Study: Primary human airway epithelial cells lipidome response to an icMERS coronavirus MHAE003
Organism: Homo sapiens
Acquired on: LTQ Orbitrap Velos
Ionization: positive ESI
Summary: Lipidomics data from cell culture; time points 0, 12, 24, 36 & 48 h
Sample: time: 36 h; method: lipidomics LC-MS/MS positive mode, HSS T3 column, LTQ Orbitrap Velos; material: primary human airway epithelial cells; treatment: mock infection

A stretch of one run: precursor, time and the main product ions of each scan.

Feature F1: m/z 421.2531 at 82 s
99.1144/66
141.1181/52
155.0115/62
219.1731/40
267.3032/72
275.3114/73
279.0452/88
280.9383/77
299.1771/49
323.3043/44
333.3359/46
358.9687/45
361.0070/217
362.9684/87
376.9608/213
378.8082/40
379.9514/163
385.2410/196
392.4409/75
403.1655/999
404.0845/165
412.0783/35

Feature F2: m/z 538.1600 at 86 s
149.0443/658
150.0427/72
151.0412/200
167.0548/288
169.0510/88
221.0844/77
223.0650/74
239.0932/102
281.0501/404
282.0506/175
283.0473/426
299.0606/762
300.0610/402
301.0576/999
344.9759/102
345.9748/73
346.9732/293
359.0273/83
361.0243/242
415.0314/88
416.0356/114
417.0332/771

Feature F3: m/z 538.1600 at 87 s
281.1111/79
282.1070/31
283.0764/105
504.5454/65
505.1857/337
519.7259/30
521.1693/999

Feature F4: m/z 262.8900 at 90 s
95.0864/21
104.9921/55
106.9089/20
123.1175/27
124.9373/26
145.9951/25
164.9283/44
186.8399/18
203.1043/28
220.1909/23
220.9250/36
245.1497/40
245.2265/48
262.8874/999

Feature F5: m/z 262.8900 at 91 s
119.1438/68
149.1804/111
171.1399/39
181.1227/58
189.1924/82
191.1162/42
193.1865/43
201.0903/65
203.1673/138
205.2187/68
217.1430/113
220.2637/74
221.0063/105
222.0515/76
227.2435/135
236.1601/61
245.1687/999
246.1595/239

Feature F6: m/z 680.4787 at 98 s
249.1803/98
495.3661/314
518.2633/105
525.9774/85
531.0302/115
540.5834/83
553.2130/157
559.0362/105
560.6171/84
577.3900/130
603.0089/107
620.1987/141
620.9347/247
639.4857/114
644.5795/159
645.3061/114
651.4664/105
652.7324/91
656.8326/293
658.7333/232
662.4715/999
663.4957/538

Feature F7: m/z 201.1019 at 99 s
58.0824/58
95.0429/31
101.0956/49
113.0937/42
140.0450/37
141.1261/97
156.9550/63
159.9603/999
161.0400/57
183.1960/524

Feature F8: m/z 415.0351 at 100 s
227.2375/75
256.2417/122
265.7855/132
271.2668/76
283.2695/80
313.0093/87
315.2444/92
317.1699/238
325.0549/109
327.1214/106
330.9544/246
343.0103/125
354.9664/486
356.0494/104
362.1552/97
369.2041/127
371.2986/138
379.1729/126
388.0693/84
396.3441/593
397.2801/999
398.2944/284

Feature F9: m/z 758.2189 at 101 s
149.0443/477
152.1271/46
167.0553/155
184.0732/71
221.0835/344
225.0423/311
239.0936/196
249.0967/42
281.0504/323
285.0084/118
299.0607/999
341.0168/242
344.9759/217
352.2794/47
355.0684/323
359.0272/662
374.2704/45
415.0366/481
429.0864/98
471.9774/47
488.9230/51
714.0503/55

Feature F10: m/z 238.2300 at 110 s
113.1040/95
136.1047/31
137.0794/33
138.0998/539
139.0775/340
150.8241/33
166.1195/999
179.0738/43
181.2046/61
194.1675/44
196.0952/64
196.9048/313
197.8983/76
210.1046/44
220.1783/254
221.1256/157

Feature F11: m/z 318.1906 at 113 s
55.0557/35
99.1292/91
128.1217/36
151.1429/56
157.1221/289
183.1313/60
185.1863/43
195.1301/38
200.1074/43
223.1713/35
256.0020/69
256.9344/76
259.0716/92
260.2824/72
261.3274/102
270.2461/45
273.1901/136
274.1693/49
276.9849/121
283.3337/53
300.2740/225
301.1786/999

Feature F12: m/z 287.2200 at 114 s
97.0044/31
125.0000/43
160.9767/38
177.0669/999
222.9673/55
224.9662/72

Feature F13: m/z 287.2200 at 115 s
125.0992/96
127.0640/78
175.1825/60
177.1212/296
181.1170/102
182.1906/79
189.0717/107
201.2278/84
215.1230/183
227.1792/261
228.1526/120
233.1963/60
241.1652/137
242.9504/80
244.0448/72
245.0634/57
247.9417/122
252.1635/81
255.1875/54
259.1763/169
269.2625/999
270.2068/591

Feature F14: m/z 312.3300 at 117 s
121.1570/36
124.1121/44
126.0097/129
151.1666/75
169.1848/64
176.1211/55
181.1724/64
214.2313/89
214.9348/39
222.2705/101
226.2482/80
235.1799/105
240.1069/57
250.2524/216
252.0811/57
254.0907/102
255.1942/70
267.1921/77
271.3336/62
284.3077/286
294.2633/999
295.3049/729

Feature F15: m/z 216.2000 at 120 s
115.9637/102
119.8760/41
121.9890/33
133.1417/40
156.8902/137
173.9134/46
174.9001/251
192.9111/160
198.1846/999

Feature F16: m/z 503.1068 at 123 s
221.1108/199
281.0795/999
341.1554/128
385.0857/102
404.9614/112
415.1209/458
423.1621/111
423.9394/80
439.3217/232
440.1243/113
443.1141/395
447.3278/107
458.9861/82
460.8972/104
462.0035/85
464.8144/117
467.0927/102
468.2068/76
482.3668/99
484.5686/191
485.3210/305
486.2258/211

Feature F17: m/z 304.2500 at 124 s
83.1159/415
111.1216/445
157.1361/154
163.1648/228
206.0061/270
215.0019/228
227.0262/416
245.2353/258
248.2121/375
258.1836/999
259.2252/684
260.1920/359
262.8640/841

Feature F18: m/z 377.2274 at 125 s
146.1606/74
167.0490/73
216.0271/133
247.2238/93
255.2208/104
261.2990/99
279.1104/96
289.1760/115
299.3008/82
317.0494/388
319.0055/121
332.1478/76
333.1714/170
333.9674/79
334.9915/522
335.9439/183
336.9193/160
340.2726/83
341.3165/255
342.2336/219
359.2383/999
360.2165/509

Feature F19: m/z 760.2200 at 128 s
281.1286/898
282.0756/438
283.1130/682
341.1440/346
343.2686/342
355.1169/314
356.1877/185
417.1353/157
429.2863/640
430.2383/260
431.1854/650
468.1061/160
503.2591/476
504.1862/295
505.2433/999
575.7036/565
613.2848/152
702.6555/251
716.0681/214
741.6847/307
743.6851/192
744.6310/219

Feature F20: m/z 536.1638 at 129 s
149.0443/424
167.0548/198
221.0835/86
223.0627/98
239.0940/58
281.0501/484
299.0606/999
341.0167/61
344.9752/191
359.0272/162
415.0349/416
503.1064/31

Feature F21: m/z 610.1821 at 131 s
149.0443/145
167.0549/59
221.0834/235
239.0939/170
281.0500/105
285.0085/296
299.0607/205
344.9755/46
355.0687/999
400.9834/80
415.0344/91
418.9937/92

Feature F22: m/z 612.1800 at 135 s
149.0441/588
151.0407/144
167.0546/234
221.0833/480
222.0831/166
223.0799/256
239.0939/369
241.0911/146
281.0499/185
283.0463/179
285.0084/940
286.0088/402
287.0057/646
299.0604/478
300.0606/213
301.0573/370
346.9731/138
355.0684/561
356.0692/373
357.0663/999
402.9801/258
420.9916/283

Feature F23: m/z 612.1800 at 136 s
221.0867/37
223.1357/33
281.0623/79
355.0963/511
356.0580/390
357.0739/999
373.1056/78
579.2244/81
594.2203/61
595.1964/100

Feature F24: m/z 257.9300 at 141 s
113.0587/127
169.8702/76
178.0431/93
216.9088/103
216.9221/87
234.8961/201
251.0230/98
257.9320/999

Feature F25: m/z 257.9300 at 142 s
133.0941/69
155.0901/75
167.1992/50
173.2053/131
180.1665/53
196.2198/48
197.1783/328
198.0568/55
199.2080/205
212.2003/83
213.1459/59
214.1441/89
215.1062/56
217.0423/769
217.7562/98
221.1653/61
223.2653/154
229.1102/58
230.2565/262
239.1235/340
240.0597/243
241.1934/999

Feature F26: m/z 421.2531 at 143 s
155.0773/105
249.2638/87
266.8188/68
323.2748/96
330.9477/77
333.3706/123
345.0466/85
358.9015/109
360.9945/360
361.8482/223
363.0933/165
376.3625/278
377.2521/101
379.0240/185
379.9067/138
380.9088/81
386.0908/113
393.2700/66
403.2147/999
404.1150/648
405.1951/75
412.3395/120

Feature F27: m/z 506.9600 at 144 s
108.0440/41
173.9501/196
223.7575/28
224.2127/26
240.9354/134
263.9845/31
289.7584/25
308.0441/28
337.0697/24
343.0133/73
384.2267/27
407.9568/46
424.9846/78
454.2155/28
460.9431/42
488.9470/258
506.9582/999

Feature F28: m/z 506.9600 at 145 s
122.0820/176
265.1916/158
301.1811/137
306.9332/233
327.3419/196
375.2253/197
376.2173/129
403.0444/109
409.2317/143
418.3699/187
419.3511/277
431.0515/116
446.9469/726
450.0856/185
461.0526/107
463.2450/503
464.8940/221
471.8142/207
473.2084/276
488.7241/142
489.3321/999
498.6782/363

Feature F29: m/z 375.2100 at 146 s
151.1762/82
217.0294/122
221.2463/61
270.0143/69
277.1317/254
277.9725/130
279.1882/204
287.2680/69
288.1779/120
293.2698/101
298.3135/120
310.7144/60
312.2255/156
314.9741/535
315.8729/131
317.1451/340
319.0033/241
332.9309/333
334.9372/148
339.2719/155
357.1335/999
358.0550/584

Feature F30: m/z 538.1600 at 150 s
149.0443/757
150.0437/77
151.0411/204
167.0546/341
221.0843/120
223.0658/92
225.0573/73
239.0947/87
281.0504/447
282.0501/179
283.0474/517
299.0605/878
300.0614/440
301.0575/999
343.0137/86
344.9749/118
346.9723/300
359.0291/95
361.0244/252
415.0350/88
416.0345/107
417.0324/819

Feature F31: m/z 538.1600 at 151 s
281.1421/76
282.1006/30
283.0535/141
505.1682/399
521.1669/999
522.1558/34

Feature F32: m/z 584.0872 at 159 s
405.1039/116
411.1743/110
425.3188/126
442.1630/88
455.0355/134
477.0807/76
486.1044/335
491.2222/84
504.0254/137
517.3320/114
524.2195/92
524.9481/116
526.4220/83
527.6806/196
540.1166/107
547.4490/81
548.2258/198
565.3480/175
566.2912/999
567.4117/238
572.1315/124
575.9772/80

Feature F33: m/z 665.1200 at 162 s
524.1360/273
525.1029/813
542.1988/420
543.1433/863
552.2408/139
553.4734/96
567.2144/38
607.5510/126
608.4667/999
609.5619/522
647.3218/79
648.3648/47

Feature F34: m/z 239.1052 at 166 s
84.0903/63
110.0243/41
115.1007/61
121.0286/46
134.9194/51
137.0298/52
140.1330/202
150.0973/144
155.1055/373
156.9278/31
161.2009/167
165.1007/57
166.1518/56
175.1260/93
180.2077/35
181.1220/59
182.2026/110
193.2158/450
203.2616/34
207.1370/154
211.2616/70
220.9768/999

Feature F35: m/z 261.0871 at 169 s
130.0569/45
139.1670/40
146.0648/74
147.0880/52
148.0891/58
149.1353/44
171.1725/59
191.1281/74
201.1868/47
205.1225/146
212.1239/68
215.2374/196
216.1779/292
217.1454/75
219.1941/58
225.2390/120
226.1874/87
229.1394/55
233.2119/201
242.1474/171
243.1284/999
244.1481/199

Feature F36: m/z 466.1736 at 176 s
99.0438/89
113.0594/47
133.0852/214
136.9059/43
149.0345/66
161.0368/69
179.0460/745
180.0493/229
188.9844/53
337.0219/198
343.7148/48
393.0851/742
396.1394/46
403.2428/85
409.1158/461
410.1193/999
428.1505/46
430.9515/49
449.1494/64
466.1797/410

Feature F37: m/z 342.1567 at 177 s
212.9716/190
281.2334/39
297.1479/66
300.9600/32
324.2694/377
325.1124/999

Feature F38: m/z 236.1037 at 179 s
97.0589/98
154.1824/68
178.0378/40
217.1224/135
218.1172/205
219.0887/999

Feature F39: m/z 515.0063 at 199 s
104.9920/363
186.9946/999
268.9976/543

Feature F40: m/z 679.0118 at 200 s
104.9921/367
186.9947/999
268.9977/714

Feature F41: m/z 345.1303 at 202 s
104.9920/49
123.0412/50
137.0566/37
179.0668/13
181.0218/14
197.0775/60
199.0359/50
213.0512/206
213.1085/39
262.9809/38
271.0933/401
271.1472/22
345.1288/999

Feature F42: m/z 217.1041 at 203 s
69.0409/40
98.0291/999
98.9188/286
100.1171/72
107.1284/76
113.1334/175
123.0306/35
127.0928/51
135.1359/170
137.0901/37
138.1218/420
155.1805/192
156.1719/447
171.2098/44
171.8748/187
173.1076/192
187.2004/522
187.8299/39
189.1408/45

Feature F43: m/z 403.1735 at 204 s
123.0414/82
137.0568/74
154.0388/20
181.0830/36
183.0621/29
195.0775/30
195.0982/38
197.0568/47
197.0777/94
199.0359/129
211.0726/18
211.0934/44
213.0213/23
213.0514/19
238.9995/17
255.1195/73
257.0731/16
271.0935/512
329.1332/113
329.1584/52
373.1249/18
403.1702/999

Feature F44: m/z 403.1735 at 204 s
123.0278/44
137.0450/70
181.0665/46
183.0761/33
195.0688/74
197.1187/161
199.0665/193
211.0424/135
213.0439/52
255.1523/137
269.1333/57
271.1018/999
311.1591/38
321.0820/78
329.1960/701
343.2628/43
345.1726/58
373.1815/37

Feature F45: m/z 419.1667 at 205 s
152.9890/44
195.0979/34
196.9728/76
199.0715/31
210.9856/47
213.0214/366
227.0333/184
255.1665/37
271.0796/442
285.1141/76
287.0598/339
327.0664/67
345.1519/999
387.1729/113

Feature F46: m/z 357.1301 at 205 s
123.0413/58
128.9530/37
137.0567/61
140.1429/11
144.9270/17
181.0827/12
191.0388/25
193.0802/9
197.0563/20
197.0782/57
199.0357/56
209.0776/141
217.0794/18
223.0729/26
225.0515/228
265.1036/21
269.1361/30
275.1220/11
283.0935/234
325.1289/11
327.0840/16
357.1288/999

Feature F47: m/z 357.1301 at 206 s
122.9260/46
137.0650/107
197.0958/110
199.0329/114
209.0335/285
223.1264/31
225.0350/530
227.1584/42
265.1639/48
269.2068/125
275.0685/91
281.9491/32
283.1107/999
299.0378/99
325.2561/51
339.1744/106
348.7571/197

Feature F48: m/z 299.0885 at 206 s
135.0022/33
140.1429/169
211.0937/36
217.0802/999
225.0515/143
299.0880/434

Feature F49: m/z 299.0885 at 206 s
138.8739/64
211.1608/124
217.0835/795
217.9018/34
225.0895/999
239.0720/59
241.1803/56
267.2507/51
281.2185/197
282.1812/60

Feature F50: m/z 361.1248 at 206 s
155.0177/70
195.2118/36
197.1556/52
199.1290/35
213.0495/244
227.0903/49
229.0399/152
255.1691/32
269.1682/45
271.1625/110
273.1725/86
287.1010/999
329.1712/31
343.2662/72
344.2665/43

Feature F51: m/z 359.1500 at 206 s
123.0412/96
128.9528/50
137.0567/50
164.9195/30
191.0395/999
197.0777/67
211.0935/60
227.0668/86
271.0935/189
285.1286/46

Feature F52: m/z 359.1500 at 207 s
123.0388/81
137.0138/58
191.0457/249
197.0961/101
199.0431/60
207.0481/32
211.1190/108
227.0495/241
255.1568/39
271.0891/999
271.7616/92
285.0932/343
313.2313/32
341.1689/113
342.2772/44

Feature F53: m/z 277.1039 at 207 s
92.0131/38
123.0786/40
142.0768/41
146.9589/95
148.0049/79
157.9689/57
163.1647/91
176.1873/41
187.0941/81
201.1703/87
203.0427/173
214.1757/154
216.9690/48
219.1702/87
221.1652/69
231.1624/89
232.2342/75
235.2789/80
241.1986/137
245.0777/163
259.1627/999
260.1519/328

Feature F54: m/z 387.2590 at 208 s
123.0414/40
138.0650/36
171.1485/999
181.0827/150
183.0621/227
191.0399/40
195.0982/204
196.8671/37
255.1193/299
299.0888/42
313.1617/134

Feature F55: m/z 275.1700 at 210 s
113.0749/326
128.9531/999
171.1121/844
199.0945/184
212.1368/264
217.0804/544
233.1121/234
240.1302/263
257.1127/208
257.1515/283

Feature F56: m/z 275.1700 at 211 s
59.0355/999
171.0183/33
203.1316/47
211.0573/49
215.1555/57
217.1562/50
233.1962/68
240.1259/95
243.2622/40
257.2324/231
258.1947/417

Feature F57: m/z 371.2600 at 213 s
89.0729/56
129.0633/84
133.1199/39
147.0305/39
171.2062/999
177.1839/69
183.0739/33
209.2173/38
211.1371/37
221.0864/35
239.1293/121
241.2928/47
259.2912/259
283.1464/371
297.0870/112
309.2910/70
324.3045/34
327.0005/86
353.3117/167
354.2418/62
355.1774/655
362.4385/82

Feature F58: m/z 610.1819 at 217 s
149.0444/151
167.0548/64
221.0835/236
239.0939/170
281.0500/119
285.0086/289
299.0608/230
344.9753/58
355.0688/999
400.9832/68
415.0349/108
418.9942/81

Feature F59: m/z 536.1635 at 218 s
149.0444/437
167.0548/200
221.0836/87
223.0626/91
239.0938/63
281.0500/487
299.0606/999
341.0162/62
344.9753/201
359.0270/163
415.0349/409

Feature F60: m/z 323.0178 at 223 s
125.0315/36
148.8753/43
151.1692/39
153.1356/58
155.1082/68
168.0003/43
169.1449/39
193.1174/34
197.2351/125
207.2108/44
215.1975/35
217.1819/66
257.2360/60
264.2774/43
265.2950/144
279.1484/124
287.2530/46
292.1841/39
293.1732/95
304.3626/120
305.2181/999
305.8245/72

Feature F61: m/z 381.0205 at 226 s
140.1431/136
156.9477/41
177.9063/36
180.1379/84
266.7237/40
278.1143/75
336.1556/92
381.0208/999

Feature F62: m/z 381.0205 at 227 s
155.0739/34
220.9471/31
246.1757/68
251.1909/43
261.2616/42
291.1038/36
307.1927/31
309.3142/47
321.1761/58
323.3488/32
334.2634/91
335.1851/59
336.2024/85
337.2294/53
346.2661/85
362.1902/118
363.1675/999
364.0813/118
364.9903/35
367.2706/31
372.2635/210
375.3877/61

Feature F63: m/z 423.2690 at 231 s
102.0671/59
124.0803/66
133.0853/368
140.1426/128
151.0723/82
177.1113/103
183.0986/43
216.9895/39
223.1043/999
